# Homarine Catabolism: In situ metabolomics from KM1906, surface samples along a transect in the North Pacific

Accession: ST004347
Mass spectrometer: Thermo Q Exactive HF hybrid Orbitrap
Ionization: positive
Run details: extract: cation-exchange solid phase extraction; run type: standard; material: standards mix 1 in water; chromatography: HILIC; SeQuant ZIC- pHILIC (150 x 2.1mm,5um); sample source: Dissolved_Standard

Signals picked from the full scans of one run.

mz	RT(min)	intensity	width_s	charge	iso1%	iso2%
214.984	9.54	4.9e4	29	-	-	-
315.301	9.54	3.3e4	29	-	-	-
198.149	9.54	3.2e4	16	-	-	-
266.173	9.54	2.9e4	24	-	-	-
76.076	9.54	2.8e4	9	-	-	-
193.095	9.54	2.8e4	9	-	-	-
174.113	9.56	3.9e4	32	-	-	-
115.076	9.56	3.1e4	32	-	-	-
203.092	9.56	2.7e4	19	-	-	-
159.077	9.56	2.5e4	20	-	-	-
304.151	9.57	1.2e5	15	-	-	-
226.053	9.57	4.9e4	29	-	-	-
314.147	9.57	3.8e4	33	-	-	-
85.052	9.57	3.7e4	8	-	-	-
89.060	9.57	2.9e4	12	-	-	-
549.094	9.57	2.4e4	7	-	-	-
447.348	9.57	2.4e4	8	-	-	-
105.070	9.59	3.9e4	6	-	-	-
144.077	9.59	3.1e4	16	-	-	-
220.118	9.59	3.0e4	6	-	-	-
165.091	9.59	3.0e4	6	-	-	-
147.077	9.59	2.8e4	14	-	-	-
97.040	9.61	6.3e4	76	-	-	-
134.027	9.61	4.3e4	13	-	-	-
180.102	9.61	3.3e4	37	-	-	-
281.248	9.61	3.0e4	22	-	-	-
270.148	9.61	2.8e4	8	-	-	-
203.053	9.61	2.6e4	14	-	-	-
424.088	9.61	2.5e4	7	-	-	-
224.100	9.61	2.4e4	6	-	-	-
107.086	9.62	4.5e4	31	-	-	-
435.101	9.62	3.9e4	15	-	-	-
176.092	9.62	3.7e4	30	-	-	-
123.056	9.62	3.2e4	29	-	-	-
156.077	9.62	2.9e4	14	-	-	-
66.035	9.62	2.4e4	11	-	-	-
635.110	9.64	8.5e4	26	-	-	-
187.144	9.64	4.8e4	31	-	-	-
227.164	9.64	3.3e4	23	-	-	-
85.077	9.64	2.8e4	6	-	-	-
